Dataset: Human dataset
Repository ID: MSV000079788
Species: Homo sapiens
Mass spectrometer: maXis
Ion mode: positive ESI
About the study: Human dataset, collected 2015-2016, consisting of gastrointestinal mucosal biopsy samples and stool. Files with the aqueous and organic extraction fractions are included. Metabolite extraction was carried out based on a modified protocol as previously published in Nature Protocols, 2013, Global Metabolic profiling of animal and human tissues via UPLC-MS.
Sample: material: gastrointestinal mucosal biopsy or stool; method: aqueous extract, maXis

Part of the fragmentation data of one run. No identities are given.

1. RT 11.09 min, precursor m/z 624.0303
331.9522 = 2;
393.9702 = 3;
455.9860 = 3;
475.9927 = 3;
477.9875 = 4;
540.0049 = 12;
541.0066 = 3;
558.0172 = 5;
622.0286 = 100;
624.0316 = 2

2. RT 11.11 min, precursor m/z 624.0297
343.1925 = 2;
393.9704 = 3;
413.9747 = 2;
415.9709 = 2;
455.9862 = 2;
475.9927 = 4;
477.9873 = 4;
540.0052 = 13;
558.0152 = 5;
622.0292 = 100;
624.0327 = 3

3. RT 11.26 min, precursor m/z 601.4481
109.0980 = 9;
115.8987 = 9;
129.0565 = 8;
135.0089 = 10;
189.1600 = 9;
208.0876 = 8;
215.0552 = 9;
235.1489 = 9;
245.2407 = 10;
297.2034 = 9;
301.2063 = 10;
303.2183 = 11;
306.2258 = 11;
311.1351 = 9;
319.1863 = 12;
325.2117 = 9;
337.2012 = 12;
339.2236 = 17;
343.1965 = 84;
344.1998 = 46;
345.2079 = 100;
346.2181 = 26;
361.2064 = 28;
362.2155 = 12;
363.2174 = 41;
364.2335 = 13;
436.3883 = 9;
501.2372 = 9

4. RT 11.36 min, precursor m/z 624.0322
393.9693 = 2;
415.9730 = 2;
455.9855 = 3;
475.9934 = 3;
477.9844 = 5;
540.0062 = 12;
541.0051 = 2;
558.0132 = 4;
622.0291 = 100;
624.0314 = 4

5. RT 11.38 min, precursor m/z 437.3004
88.9770 = 3;
94.9866 = 4;
97.1071 = 4;
97.9720 = 4;
111.1174 = 4;
112.9996 = 100;
113.9720 = 3;
134.8194 = 4;
135.1129 = 4;
139.0136 = 4;
155.9841 = 3;
169.0262 = 60;
170.0014 = 3;
170.0269 = 12;
195.0769 = 4;
219.1047 = 4;
231.0469 = 3;
238.0571 = 3;
238.8500 = 4;
293.1379 = 4;
310.1599 = 3;
311.1842 = 4;
321.2169 = 3;
325.3032 = 4;
327.3021 = 4;
337.1945 = 4;
404.3621 = 3;
407.6786 = 4

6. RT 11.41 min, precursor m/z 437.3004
94.9869 = 5;
95.0878 = 5;
97.1012 = 6;
99.9837 = 6;
109.1054 = 5;
112.9997 = 80;
113.9783 = 5;
136.9980 = 8;
139.0180 = 5;
142.0165 = 6;
151.0059 = 5;
151.0230 = 5;
160.9899 = 5;
169.0250 = 100;
170.0054 = 5;
170.0299 = 8;
173.9974 = 5;
177.0031 = 6;
181.0346 = 5;
182.9651 = 5;
184.9851 = 5;
185.0154 = 5;
233.0265 = 6;
242.9118 = 5;
254.1373 = 5;
333.1682 = 7;
337.1797 = 5;
337.2069 = 12

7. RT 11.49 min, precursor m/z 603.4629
309.1280 = 2;
319.1941 = 8;
320.1991 = 3;
321.2085 = 60;
322.2136 = 13;
323.2137 = 2;
337.2036 = 9;
338.2085 = 3;
339.2193 = 100;
340.2215 = 17;
341.2137 = 3;
357.2284 = 20;
358.2334 = 6;
359.2313 = 3

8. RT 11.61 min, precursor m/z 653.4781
116.9811 = 9;
159.1242 = 8;
183.0028 = 9;
209.0101 = 8;
215.0500 = 8;
220.0632 = 8;
249.1866 = 13;
294.2361 = 9;
300.0235 = 9;
307.1739 = 9;
332.1737 = 8;
332.8886 = 8;
360.9062 = 8;
369.2183 = 13;
371.2243 = 100;
372.2284 = 15;
373.2235 = 18;
377.2494 = 9;
382.1406 = 9;
389.1913 = 12;
389.2290 = 12;
390.2344 = 13;
391.0822 = 10;
482.2389 = 8;
584.0854 = 8;
592.1843 = 9;
604.9363 = 10;
651.3719 = 8

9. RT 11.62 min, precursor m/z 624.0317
393.9691 = 4;
413.9747 = 2;
415.9696 = 3;
455.9862 = 2;
475.9907 = 3;
477.9887 = 6;
540.0049 = 12;
541.0063 = 3;
558.0161 = 5;
622.0284 = 100;
624.0306 = 3

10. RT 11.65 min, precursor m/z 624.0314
331.9527 = 2;
393.9706 = 3;
413.9768 = 2;
415.9717 = 2;
455.9857 = 3;
475.9946 = 4;
477.9902 = 6;
540.0049 = 15;
558.0160 = 5;
622.0288 = 100;
624.0328 = 3

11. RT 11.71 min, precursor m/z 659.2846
121.1046 = 9;
153.0623 = 10;
181.1284 = 8;
189.0067 = 10;
199.0104 = 10;
210.0299 = 10;
251.0718 = 9;
260.1143 = 8;
311.0965 = 10;
319.1976 = 13;
327.2337 = 10;
336.1671 = 10;
339.2185 = 10;
343.7716 = 10;
357.1051 = 8;
357.1935 = 8;
365.2320 = 8;
373.0446 = 9;
404.0180 = 8;
421.2147 = 10;
520.0488 = 9;
587.1920 = 8;
617.2753 = 9;
618.1780 = 8;
622.0114 = 11;
624.1774 = 9;
627.3287 = 10;
659.2837 = 100

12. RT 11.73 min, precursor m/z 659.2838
97.0699 = 9;
185.0818 = 9;
185.1573 = 9;
192.9258 = 9;
207.1040 = 9;
225.1019 = 10;
231.1195 = 11;
255.0887 = 9;
260.9238 = 10;
294.8851 = 9;
301.0897 = 9;
305.2271 = 9;
339.2992 = 11;
347.2342 = 10;
369.1115 = 9;
375.2161 = 10;
379.1547 = 9;
438.2862 = 9;
465.2178 = 10;
486.6676 = 9;
517.7910 = 10;
531.2093 = 9;
531.3611 = 10;
544.7574 = 9;
557.2023 = 9;
569.6168 = 10;
590.1810 = 10;
659.2842 = 100

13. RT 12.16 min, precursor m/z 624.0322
331.9529 = 2;
351.9597 = 2;
393.9722 = 3;
413.9774 = 2;
415.9715 = 2;
455.9859 = 3;
475.9921 = 3;
477.9870 = 6;
540.0059 = 14;
558.0164 = 5;
622.0295 = 100;
624.0325 = 2

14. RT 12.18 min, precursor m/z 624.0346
393.9706 = 3;
455.9881 = 2;
475.9933 = 3;
477.9862 = 6;
540.0042 = 12;
541.0037 = 2;
558.0133 = 4;
622.0284 = 100;
624.0342 = 3

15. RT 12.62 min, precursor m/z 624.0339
393.9699 = 2;
455.9868 = 3;
475.9951 = 4;
477.9886 = 5;
540.0050 = 12;
558.0156 = 5;
622.0282 = 100;
624.0317 = 3

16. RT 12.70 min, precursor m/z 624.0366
331.9519 = 3;
393.9698 = 3;
415.9742 = 2;
455.9856 = 3;
475.9935 = 3;
477.9892 = 4;
540.0042 = 13;
558.0176 = 4;
622.0288 = 100;
624.0340 = 2

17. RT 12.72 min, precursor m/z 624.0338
393.9720 = 4;
415.9737 = 3;
455.9870 = 3;
475.9940 = 4;
477.9893 = 6;
540.0062 = 12;
558.0172 = 5;
622.0286 = 100;
624.0312 = 2

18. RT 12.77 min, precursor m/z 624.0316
331.9516 = 2;
393.9681 = 3;
413.9764 = 2;
415.9728 = 2;
455.9857 = 2;
475.9911 = 3;
477.9876 = 6;
540.0059 = 13;
541.0104 = 2;
558.0143 = 5;
622.0286 = 100;
624.0323 = 3

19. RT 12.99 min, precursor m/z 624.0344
331.9565 = 2;
351.9586 = 2;
393.9730 = 4;
413.9768 = 2;
455.9876 = 3;
475.9925 = 3;
477.9896 = 5;
540.0037 = 16;
558.0134 = 6;
622.0287 = 100;
624.0322 = 4

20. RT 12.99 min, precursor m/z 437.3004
94.9870 = 9;
113.0002 = 56;
132.9908 = 9;
136.0307 = 7;
139.0158 = 10;
155.0138 = 8;
169.0254 = 100;
169.0557 = 7;
174.9808 = 10;
181.9893 = 10;
184.8935 = 8;
212.0452 = 9;
236.9929 = 8;
259.8513 = 8;
262.9823 = 9;
264.2360 = 10;
276.0075 = 8;
276.8579 = 9;
278.8152 = 8;
279.7498 = 7;
293.9701 = 8;
295.0938 = 8;
295.2955 = 10;
302.7843 = 9;
304.1087 = 10;
311.2195 = 10;
342.9826 = 9;
389.2661 = 8

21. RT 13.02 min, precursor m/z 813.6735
104.1070 = 13;
181.1525 = 14;
184.0716 = 100;
185.0766 = 26;
206.9723 = 11;
207.9997 = 50;
210.0040 = 22;
212.9968 = 10;
264.2650 = 12;
265.1198 = 11;
266.1611 = 13;
284.8188 = 11;
336.9972 = 11;
340.2934 = 13;
359.2596 = 10;
359.7502 = 10;
368.3242 = 11;
426.7141 = 11;
507.2526 = 10;
549.9071 = 11;
555.0294 = 11;
627.5261 = 17;
646.5551 = 11;
674.6364 = 17;
676.6747 = 13;
782.4951 = 11;
803.2236 = 13;
811.3494 = 10

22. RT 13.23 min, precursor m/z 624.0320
331.9521 = 3;
393.9679 = 2;
413.9740 = 3;
455.9837 = 3;
475.9939 = 5;
477.9893 = 6;
540.0048 = 17;
558.0172 = 6;
622.0282 = 100;
624.0327 = 3

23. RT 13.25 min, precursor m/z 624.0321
331.9555 = 3;
393.9713 = 2;
455.9884 = 3;
475.9934 = 3;
477.9886 = 5;
540.0036 = 14;
541.0114 = 2;
558.0159 = 5;
622.0282 = 100;
624.0321 = 3

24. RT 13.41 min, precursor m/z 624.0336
393.9684 = 2;
413.9762 = 2;
415.9747 = 3;
455.9875 = 3;
475.9923 = 3;
477.9894 = 6;
540.0047 = 16;
541.0064 = 2;
558.0150 = 5;
622.0285 = 100;
624.0329 = 4

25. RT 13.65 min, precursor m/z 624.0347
393.9677 = 4;
413.9770 = 3;
415.9735 = 2;
455.9870 = 3;
475.9944 = 4;
477.9890 = 6;
540.0050 = 15;
541.0059 = 2;
558.0144 = 4;
622.0281 = 100;
624.0305 = 3

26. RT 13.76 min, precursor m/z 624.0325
393.9690 = 3;
413.9749 = 2;
415.9727 = 3;
455.9870 = 2;
475.9922 = 4;
477.9909 = 5;
540.0051 = 15;
541.0072 = 3;
558.0189 = 4;
622.0281 = 100;
624.0302 = 3

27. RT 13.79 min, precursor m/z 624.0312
331.9546 = 2;
393.9702 = 3;
413.9771 = 3;
415.9717 = 2;
455.9873 = 3;
475.9920 = 4;
477.9865 = 5;
540.0033 = 17;
558.0150 = 5;
622.0286 = 100;
624.0355 = 3

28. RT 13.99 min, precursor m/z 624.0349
393.9698 = 4;
413.9729 = 2;
415.9752 = 2;
455.9850 = 2;
475.9897 = 3;
477.9864 = 6;
540.0061 = 12;
541.0111 = 3;
558.0147 = 4;
622.0285 = 100;
624.0320 = 4

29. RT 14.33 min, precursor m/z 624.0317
393.9711 = 4;
415.9730 = 3;
455.9866 = 2;
475.9946 = 4;
477.9905 = 6;
540.0043 = 14;
558.0108 = 5;
622.0289 = 100;
624.0314 = 3

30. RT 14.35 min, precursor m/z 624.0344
393.9687 = 4;
415.9711 = 2;
455.9868 = 3;
475.9960 = 4;
477.9899 = 6;
540.0069 = 12;
558.0182 = 6;
622.0287 = 100;
624.0353 = 3

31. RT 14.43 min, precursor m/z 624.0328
331.9486 = 2;
393.9672 = 4;
413.9759 = 3;
415.9727 = 2;
455.9883 = 3;
475.9933 = 5;
477.9904 = 5;
540.0049 = 14;
541.0074 = 2;
558.0179 = 5;
622.0287 = 100;
624.0294 = 4

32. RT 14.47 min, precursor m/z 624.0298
331.9572 = 3;
393.9699 = 5;
413.9745 = 3;
455.9875 = 4;
475.9902 = 2;
477.9890 = 5;
540.0048 = 16;
541.0048 = 2;
558.0172 = 7;
622.0295 = 100;
624.0323 = 4

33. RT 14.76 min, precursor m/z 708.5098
204.0851 = 7;
237.0054 = 6;
238.9120 = 12;
290.8157 = 6;
299.9134 = 7;
364.6903 = 6;
438.9580 = 6;
439.2053 = 41;
439.7589 = 7;
495.2664 = 84;
496.2672 = 13;
497.2492 = 7;
497.2905 = 10;
497.3275 = 8;
539.3417 = 6;
551.3300 = 100;
552.3356 = 33;
553.3419 = 9;
563.3603 = 7;
607.3881 = 56;
608.3915 = 33;
609.3884 = 11;
662.4726 = 8;
663.4478 = 48;
663.5146 = 8;
664.4515 = 24;
665.4367 = 8;
682.4813 = 7

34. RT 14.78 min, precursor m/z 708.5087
134.9976 = 11;
184.8818 = 9;
292.8281 = 8;
304.9861 = 11;
307.1116 = 8;
307.8409 = 9;
349.2216 = 8;
389.2234 = 8;
407.1691 = 8;
439.2093 = 12;
440.2064 = 10;
441.2117 = 10;
495.2661 = 61;
496.2660 = 15;
497.2693 = 9;
551.3253 = 67;
551.4398 = 8;
552.3229 = 20;
553.3269 = 9;
575.0168 = 8;
607.3892 = 100;
607.4444 = 10;
608.3932 = 34;
609.4007 = 8;
663.4496 = 46;
664.4463 = 30;
706.1827 = 8;
708.5081 = 7

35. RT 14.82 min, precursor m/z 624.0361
331.9532 = 2;
415.9729 = 2;
455.9910 = 3;
475.9930 = 3;
477.9911 = 5;
540.0056 = 12;
558.0157 = 4;
622.0278 = 100;
624.0325 = 4

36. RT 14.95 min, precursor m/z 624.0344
331.9562 = 4;
393.9708 = 3;
413.9776 = 3;
415.9724 = 3;
455.9867 = 3;
475.9961 = 3;
477.9867 = 6;
540.0059 = 14;
558.0137 = 7;
622.0279 = 100;
624.0364 = 5

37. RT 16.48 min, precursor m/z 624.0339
331.9525 = 2;
393.9705 = 4;
415.9723 = 2;
455.9864 = 3;
475.9932 = 3;
477.9867 = 5;
540.0035 = 11;
558.0165 = 5;
622.0287 = 100;
624.0328 = 2

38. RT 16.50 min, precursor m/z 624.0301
393.9702 = 3;
455.9831 = 3;
475.9930 = 2;
477.9881 = 4;
540.0058 = 13;
558.0153 = 5;
622.0289 = 100;
624.0311 = 3

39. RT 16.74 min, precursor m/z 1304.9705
244.8821 = 9;
246.8700 = 10;
252.9009 = 9;
259.8894 = 9;
602.0240 = 9;
613.1132 = 10;
683.9538 = 14;
684.0012 = 11;
701.9526 = 100;
702.0594 = 9;
702.9586 = 19;
703.9617 = 47;
704.9873 = 18;
705.9804 = 11;
711.9529 = 17;
721.9527 = 10;
722.9583 = 9;
811.8019 = 11;
867.8935 = 10;
986.7482 = 10;
1079.4276 = 10;
1099.7532 = 10;
1133.0140 = 10;
1134.3744 = 8;
1178.2944 = 9;
1181.0354 = 12;
1210.8433 = 9;
1304.9523 = 21

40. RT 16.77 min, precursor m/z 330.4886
143.8601 = 8;
161.8622 = 10;
170.8639 = 13;
171.8672 = 12;
172.8606 = 65;
173.8662 = 12;
180.8873 = 11;
186.8647 = 10;
190.8714 = 100;
191.8781 = 9;
196.8989 = 8;
200.8648 = 16;
201.8846 = 11;
202.8715 = 46;
202.9230 = 9;
203.8686 = 15;
206.8813 = 10;
208.8842 = 50;
216.8439 = 8;
218.8659 = 24;
226.8915 = 27;
236.8831 = 12;
240.9086 = 8;
246.8594 = 27;
247.8669 = 14;
254.8869 = 10;
264.8704 = 27;
282.8910 = 24

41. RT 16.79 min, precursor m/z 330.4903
141.9714 = 10;
150.9128 = 9;
156.8788 = 14;
172.8611 = 100;
174.9052 = 10;
175.9053 = 9;
176.0959 = 9;
179.8799 = 9;
180.8807 = 9;
189.8766 = 15;
190.8726 = 83;
191.8727 = 19;
200.8694 = 46;
201.8613 = 10;
201.8803 = 20;
202.8703 = 38;
204.8798 = 9;
208.8825 = 47;
218.8690 = 28;
220.8923 = 9;
226.8914 = 23;
226.9207 = 9;
236.8744 = 12;
246.8075 = 9;
246.8643 = 19;
247.8617 = 12;
254.8861 = 19;
264.8723 = 45

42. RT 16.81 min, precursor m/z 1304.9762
152.0592 = 10;
230.8863 = 12;
254.8925 = 12;
259.1968 = 9;
284.8957 = 12;
386.1657 = 11;
414.7690 = 9;
583.6760 = 10;
641.3528 = 16;
682.2558 = 14;
683.9604 = 27;
685.9351 = 11;
701.9603 = 100;
702.9631 = 38;
703.9517 = 82;
704.9556 = 18;
711.9444 = 33;
712.9602 = 12;
713.9481 = 19;
748.3419 = 10;
765.7825 = 12;
830.1235 = 12;
904.0352 = 12;
907.5511 = 11;
944.8046 = 9;
1016.9401 = 11;
1023.6277 = 9;
1304.9742 = 30

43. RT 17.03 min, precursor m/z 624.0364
393.9724 = 3;
455.9890 = 3;
475.9950 = 3;
477.9904 = 5;
540.0074 = 11;
558.0183 = 4;
622.0317 = 100;
624.0352 = 2
